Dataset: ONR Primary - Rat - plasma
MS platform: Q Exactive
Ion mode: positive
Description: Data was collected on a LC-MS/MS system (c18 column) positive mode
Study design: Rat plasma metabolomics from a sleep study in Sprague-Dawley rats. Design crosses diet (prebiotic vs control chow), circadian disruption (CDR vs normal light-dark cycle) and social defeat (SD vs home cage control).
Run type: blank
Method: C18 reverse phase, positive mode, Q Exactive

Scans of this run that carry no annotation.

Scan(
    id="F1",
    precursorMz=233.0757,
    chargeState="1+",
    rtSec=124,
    mz=[233.0767,168.9465,174.0041,51.9153],
    int=[100,11,10,6]
)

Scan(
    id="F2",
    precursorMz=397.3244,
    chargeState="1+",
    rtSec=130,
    mz=[379.3139,397.3251,380.3170,78.0503,124.8898],
    int=[100,35,17,3,3]
)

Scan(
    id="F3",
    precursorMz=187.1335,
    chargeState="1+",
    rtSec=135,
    mz=[163.1148,93.0367,79.0212,95.0159,61.0107,145.1040,164.1176,122.9646,75.0263,88.0215,107.0523,77.0056,96.9958,81.0005,134.9621,83.0858,138.0350,71.0862,145.9805,131.8723,63.9276,127.9557],
    int=[100,86,79,56,31,27,27,26,24,16,11,9,6,6,6,6,5,5,5,4,4,4]
)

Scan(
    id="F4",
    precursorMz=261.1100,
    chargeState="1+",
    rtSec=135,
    mz=[261.1099,155.0700,171.0139,84.9598,256.8856,198.7869,155.0191],
    int=[100,25,24,9,6,6,5]
)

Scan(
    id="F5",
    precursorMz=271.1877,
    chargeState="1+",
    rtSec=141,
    mz=[271.1880,254.2476,100.0760,95.0855,143.8483,123.0803,86.0602,111.1108,93.9640,57.8888,88.9431],
    int=[100,61,10,2,2,1,1,1,1,1,1]
)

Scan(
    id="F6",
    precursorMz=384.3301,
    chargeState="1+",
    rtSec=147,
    mz=[384.3296,92.0526,80.9483,270.0773,142.0688,93.8572,267.2977,146.0691,87.0157,273.8275,119.0267],
    int=[100,6,4,4,4,4,3,3,3,3,3]
)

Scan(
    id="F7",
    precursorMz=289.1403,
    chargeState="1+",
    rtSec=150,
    mz=[171.0140,289.1411,155.0192,153.0038,239.1126,267.0589,223.1181],
    int=[100,62,24,13,6,5,4]
)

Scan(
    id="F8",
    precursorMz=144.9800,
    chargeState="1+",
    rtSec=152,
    mz=[121.9662,62.9295,103.9556,144.9822,89.0598,122.9700,57.0704],
    int=[100,20,10,3,2,1,1]
)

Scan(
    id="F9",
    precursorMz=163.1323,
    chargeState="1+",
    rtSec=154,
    mz=[105.0335,113.9637,131.9742,72.9374,90.9477,106.0369,71.9295,108.9583,133.9535,125.9610,154.9903,55.9348,107.9506,112.9668,107.0854,71.9404],
    int=[100,62,34,21,9,4,3,2,2,2,2,2,1,1,1,1]
)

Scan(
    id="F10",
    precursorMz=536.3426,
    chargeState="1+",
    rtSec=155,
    mz=[155.0703,273.1696,445.2430,274.1732,111.0444,322.9646,471.3519,55.0547,127.9539,85.0835],
    int=[100,92,10,6,4,3,3,3,2,2]
)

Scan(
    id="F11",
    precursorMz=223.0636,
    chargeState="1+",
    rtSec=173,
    mz=[223.0637,64.9639,58.9788,62.0313,50.9116],
    int=[100,18,17,15,14]
)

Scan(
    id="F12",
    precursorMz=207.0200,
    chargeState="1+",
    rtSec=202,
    mz=[115.9641,133.9746,184.0016,165.9912,156.9909,116.9719,148.9325,83.8749,79.8777],
    int=[100,46,16,5,4,3,2,2,2]
)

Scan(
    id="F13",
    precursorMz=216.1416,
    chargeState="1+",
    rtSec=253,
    mz=[151.9408,216.1417,133.9302,169.9516,92.0528,118.9870,141.8250,113.0250],
    int=[100,86,41,11,10,6,6,6]
)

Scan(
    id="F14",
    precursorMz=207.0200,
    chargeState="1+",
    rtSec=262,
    mz=[115.9642,133.9748,184.0015,165.9911,116.9721,156.9906,142.9748,139.0976,134.9474,115.0856,57.9353],
    int=[100,36,13,7,2,2,1,1,1,1,1]
)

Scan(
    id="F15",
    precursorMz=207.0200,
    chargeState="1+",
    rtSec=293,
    mz=[115.9641,133.9747,184.0018,165.9911,116.9719,156.9912,194.0844],
    int=[100,38,17,9,6,3,1]
)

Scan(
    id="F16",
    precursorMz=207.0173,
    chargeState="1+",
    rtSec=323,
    mz=[115.9641,133.9747,184.0015,165.9910,156.9907,116.9719,199.8292,102.9669,108.9996],
    int=[100,39,14,7,5,5,1,1,1]
)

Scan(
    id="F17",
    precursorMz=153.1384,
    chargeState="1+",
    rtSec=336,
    mz=[153.1388,98.0072,89.0021,101.0110,100.0139,88.0047,117.9596,97.0096,115.9644,135.9705,130.9502,81.9362,148.9768],
    int=[100,25,24,7,7,7,6,5,4,4,3,3,3]
)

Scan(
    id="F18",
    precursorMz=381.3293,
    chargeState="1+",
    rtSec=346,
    mz=[381.3295,145.0424,129.0478,363.3185,111.8618,132.9601],
    int=[100,24,14,6,3,3]
)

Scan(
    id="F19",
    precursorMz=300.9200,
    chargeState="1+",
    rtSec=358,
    mz=[236.8782,254.8889,235.8698,226.8936,209.8916,225.8854,295.8911,253.8797,207.8747,255.8871,191.8803,208.8828,267.8974,51.9406,197.8912,180.8877,218.8688,219.8749,215.9023,72.9374,237.8776,90.9478,277.8788,234.8751,249.8856,248.8780,277.9049,55.9349,227.8917,294.8786,118.9425,263.8651,221.9536,266.9000],
    int=[100,94,88,57,39,37,31,30,29,29,29,29,20,19,18,14,12,11,10,6,6,5,5,5,5,4,3,3,3,3,3,3,3,2]
)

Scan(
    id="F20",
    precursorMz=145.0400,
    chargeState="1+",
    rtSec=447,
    mz=[122.0193,121.9662,84.9598,97.0075,62.9294,102.9702,126.9554,103.9558,116.9659,120.9812,104.0087,78.9974],
    int=[100,33,16,6,6,4,4,3,3,1,1,1]
)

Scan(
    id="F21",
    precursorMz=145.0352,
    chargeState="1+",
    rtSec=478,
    mz=[122.0193,121.9662,84.9599,97.0077,62.9296,126.9553,102.9702,116.9662,103.9557,123.0225,78.9972,120.9807],
    int=[100,28,14,8,5,4,4,3,3,1,1,1]
)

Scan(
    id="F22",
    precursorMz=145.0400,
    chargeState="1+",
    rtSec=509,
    mz=[122.0193,121.9662,84.9598,97.0077,62.9294,102.9703,103.9555,126.9556,104.0088,120.9809,123.0227,78.9971],
    int=[100,24,16,7,5,3,3,3,2,1,1,1]
)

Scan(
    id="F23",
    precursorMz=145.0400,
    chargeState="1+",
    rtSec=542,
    mz=[122.0192,121.9661,84.9598,97.0076,102.9703,62.9294,126.9553,103.9555,116.9660,123.0232,120.9808],
    int=[100,29,15,8,4,4,4,2,1,1,1]
)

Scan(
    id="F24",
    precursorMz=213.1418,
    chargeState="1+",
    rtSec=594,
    mz=[149.9404,213.1416,131.9297,145.0424,88.0758,195.1312,129.0477,179.0990,167.9508,90.9034,173.0007,197.1107,141.0007,158.0267,144.1365,54.9775,118.0752],
    int=[100,58,35,15,15,8,7,5,5,5,5,4,4,4,4,3,3]
)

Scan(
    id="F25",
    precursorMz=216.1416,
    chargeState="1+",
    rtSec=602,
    mz=[151.9376,216.1417,133.9277,155.0703,176.1472,80.9480,92.0527,92.9003,157.0266,68.0883,67.0631],
    int=[100,99,20,11,10,10,9,8,5,4,4]
)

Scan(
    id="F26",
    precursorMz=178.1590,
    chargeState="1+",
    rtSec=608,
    mz=[116.9719,56.9653,156.9693,113.9637,139.9879,72.9374,116.0019,97.9913,134.0124,155.9748,131.9742,90.9478,148.9619,138.9585,98.9614,108.9584,133.9534,102.9482,56.9427,137.9642,140.9508,152.0233,57.9353,148.9768,132.9588,111.9682,171.9786,142.9679,114.9486,172.1792,96.9380,69.0292,74.9754,70.9420,126.9714,58.9904],
    int=[100,48,36,34,31,28,25,24,24,24,17,16,14,10,8,5,5,3,3,3,3,3,2,2,2,2,2,2,1,1,1,1,1,1,1,1]
)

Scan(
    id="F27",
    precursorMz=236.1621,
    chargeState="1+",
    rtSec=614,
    mz=[236.1624,69.0447,162.8776,116.1503,185.0460,57.0703],
    int=[100,7,6,6,6,6]
)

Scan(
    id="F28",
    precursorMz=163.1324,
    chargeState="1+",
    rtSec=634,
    mz=[113.9637,105.0336,131.9743,72.9374,90.9477,71.9297,106.0369,108.9581,133.9539,154.9903,55.9348,125.9611,89.9400,107.9502],
    int=[100,78,53,32,16,6,5,4,3,3,3,2,2,2]
)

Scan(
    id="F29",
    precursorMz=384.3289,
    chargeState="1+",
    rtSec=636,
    mz=[384.3290,92.0526,80.9480,296.2292,125.9156],
    int=[100,6,4,3,3]
)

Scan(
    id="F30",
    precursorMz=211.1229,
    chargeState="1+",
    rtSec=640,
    mz=[211.1230,147.9449,128.9509,146.9614,129.9347,152.0068,119.9570,170.9610,70.9579,91.8907,62.9773],
    int=[100,31,30,24,10,4,4,2,2,2,1]
)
